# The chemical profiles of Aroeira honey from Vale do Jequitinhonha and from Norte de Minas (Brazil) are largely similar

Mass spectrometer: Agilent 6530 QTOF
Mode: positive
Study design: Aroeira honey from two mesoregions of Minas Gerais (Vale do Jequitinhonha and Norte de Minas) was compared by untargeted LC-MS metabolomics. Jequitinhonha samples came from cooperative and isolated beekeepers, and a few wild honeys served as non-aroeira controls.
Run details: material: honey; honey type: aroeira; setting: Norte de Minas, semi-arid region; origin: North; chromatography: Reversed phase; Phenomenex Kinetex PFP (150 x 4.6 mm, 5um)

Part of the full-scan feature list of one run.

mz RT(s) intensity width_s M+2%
349.184 685 1.1e3 4 -
263.122 685 1.1e3 5 -
309.087 685 1.0e3 4 -
302.991 686 4.1e3 4 -
220.023 686 3.2e3 4 -
210.965 686 3.1e3 5 -
377.085 686 2.9e3 3 -
389.116 686 2.3e3 5 -
369.058 686 2.2e3 11 -
575.159 686 2.1e3 2 -
209.006 686 1.8e3 5 -
123.072 686 1.6e3 3 -
240.989 686 1.6e3 6 -
147.979 686 1.5e3 3 -
223.059 686 1.5e3 8 -
202.007 686 1.5e3 4 -
107.046 686 1.4e3 6 -
223.023 686 1.3e3 5 -
233.068 686 1.2e3 5 -
423.077 686 1.2e3 5 -
336.092 686 1.1e3 6 -
364.109 686 1.1e3 3 -
293.129 686 1.1e3 8 -
250.073 686 1.0e3 5 -
559.113 686 4.0e3 3 -
225.012 686 4.0e3 4 -
597.306 686 3.5e3 4 -
193.013 686 3.5e3 5 -
265.035 686 3.4e3 4 -
255.114 686 3.0e3 7 -
385.077 686 2.9e3 5 -
217.032 686 2.9e3 3 -
264.049 686 2.8e3 5 -
427.097 686 2.8e3 15 -
232.062 686 2.7e3 5 -
367.138 686 2.7e3 6 -
177.990 686 2.5e3 5 -
439.052 686 2.4e3 3 -
190.997 686 2.2e3 4 -
227.010 686 1.9e3 4 -
575.087 686 1.9e3 4 -
252.059 686 1.7e3 4 -
194.990 686 1.6e3 4 -
523.153 686 1.5e3 4 -
287.142 686 1.4e3 10 -
451.017 686 1.4e3 5 -
581.104 686 1.4e3 3 -
227.052 686 1.2e3 4 -
222.018 686 1.2e3 6 -
167.031 686 1.1e3 9 -
311.072 686 1.1e3 3 -
403.121 686 1.1e3 4 -
143.058 686 1.0e3 12 -
325.267 686 9.8e2 15 -
255.085 687 2.4e3 6 -
329.169 687 2.2e3 17 -
163.002 687 1.7e3 6 -
209.002 687 1.6e3 4 -
420.198 687 1.4e3 10 -
281.093 687 1.3e3 5 -
226.013 687 1.3e3 4 -
359.165 687 1.2e3 3 -
295.109 687 1.2e3 7 -
140.983 687 1.1e3 9 -
223.091 687 1.1e3 3 -
353.084 687 1.1e3 4 -
408.149 687 1.0e3 4 -
161.023 687 9.9e2 3 -
180.987 687 9.6e2 4 -
130.061 687 4.4e3 5 -
254.108 687 2.6e3 5 -
237.036 687 2.3e3 4 -
165.051 687 2.1e3 9 -
221.062 687 1.8e3 3 -
483.166 687 1.8e3 4 -
249.069 687 1.7e3 4 -
135.114 687 1.5e3 8 -
262.971 687 1.4e3 3 -
301.197 687 1.3e3 5 -
273.002 687 1.2e3 4 -
106.038 687 1.2e3 4 -
127.034 687 1.1e3 8 -
122.129 687 1.0e3 5 -
493.222 688 3.8e3 4 -
123.095 688 3.5e3 47 -
393.149 688 2.5e3 6 -
313.168 688 1.3e3 4 -
133.097 688 1.1e3 12 -
263.084 688 1.1e3 6 -
285.132 688 9.7e2 5 -
353.296 688 1.2e3 4 -
150.121 688 1.1e3 6 -
249.101 688 1.0e3 5 -
235.092 689 1.9e3 8 -
332.136 689 1.7e3 8 -
249.104 689 1.3e3 10 -
170.991 689 1.0e3 18 -
174.087 690 2.1e3 6 -
350.094 690 1.5e3 6 -
352.090 690 1.1e3 4 -
148.108 691 3.7e3 54 -
118.913 691 2.3e3 5 -
137.960 691 1.1e3 20 -
133.059 691 9.7e2 3 -
144.039 691 3.6e3 3 -
230.008 691 1.7e3 4 -
114.088 691 1.5e3 11 -
155.103 691 1.3e3 8 -
111.084 691 1.1e3 4 -
214.029 691 1.1e3 5 -
317.188 692 1.4e3 3 -
145.045 692 9.8e2 5 -
293.123 692 9.7e2 8 -
163.070 692 2.3e3 8 -
395.198 692 1.1e3 11 -
374.148 692 1.1e3 3 -
270.082 693 2.5e3 6 -
128.949 693 1.7e3 4 -
139.107 693 1.1e3 6 -
261.127 693 1.0e3 5 -
121.025 693 2.1e3 6 -
353.298 693 1.5e3 9 -
268.059 693 1.5e3 12 -
279.152 693 1.3e3 8 -
271.106 693 1.1e3 9 -
163.111 693 1.0e3 6 -
283.140 694 3.3e3 5 -
235.088 694 2.9e3 6 -
232.129 694 2.6e3 35 -
373.176 694 1.5e3 8 -
384.199 694 3.4e3 5 -
227.120 694 2.2e3 3 -
348.119 694 1.8e3 24 -
213.071 694 1.4e3 3 -
195.097 694 1.4e3 8 -
309.118 694 1.3e3 4 -
167.103 694 1.2e3 26 -
397.134 694 1.1e3 5 -
309.124 695 1.5e3 7 -
410.171 695 1.2e3 5 -
172.036 695 1.2e3 9 -
289.089 695 9.9e2 4 -
296.124 695 4.4e3 4 -
331.102 695 2.9e3 5 -
171.144 695 2.6e3 6 -
336.116 695 1.9e3 4 -
325.030 695 1.6e3 6 -
439.152 695 1.4e3 3 -
339.224 695 1.4e3 8 -
352.097 695 1.4e3 11 -
136.072 695 1.2e3 5 -
195.114 695 1.1e3 3 -
300.155 695 1.1e3 4 -
162.108 695 1.0e3 5 -
127.037 695 1.0e3 5 -
286.095 695 1.0e3 2 -
311.101 695 1.0e3 5 -
157.117 696 2.7e3 5 -
153.018 696 2.2e3 6 -
309.078 696 1.5e3 4 -
279.084 696 1.5e3 8 -
231.048 696 1.4e3 5 -
443.156 696 1.4e3 6 -
392.184 696 1.2e3 5 -
465.141 696 1.1e3 4 -
111.006 696 1.1e3 9 -
132.076 696 1.0e3 6 -
513.139 696 1.0e3 3 -
250.119 696 1.0e3 3 -
185.111 696 3.5e3 7 -
252.103 696 2.3e3 5 -
135.076 696 2.3e3 8 -
453.113 696 2.2e3 5 -
240.133 696 2.2e3 4 -
647.227 696 1.8e3 3 -
641.212 696 1.7e3 3 -
419.155 696 1.7e3 3 -
389.105 696 1.5e3 3 -
111.084 696 1.2e3 5 -
253.135 696 1.2e3 12 -
475.090 696 1.1e3 4 -
609.256 697 2.9e3 4 59
212.086 697 2.8e3 4 -
407.119 697 2.5e3 7 -
213.075 697 2.3e3 4 -
308.086 697 1.7e3 25 -
112.951 697 1.4e3 16 -
194.069 697 1.2e3 6 -
481.105 697 1.2e3 5 -
284.052 697 1.1e3 5 -
109.072 697 1.1e3 4 -
249.037 697 4.2e3 6 -
387.186 697 3.1e3 7 44
153.086 697 2.8e3 6 -
505.210 697 1.4e3 5 -
251.120 697 1.3e3 7 -
136.108 697 1.2e3 41 -
361.145 697 1.1e3 4 -
126.963 697 1.0e3 18 -
325.113 697 9.7e2 8 -
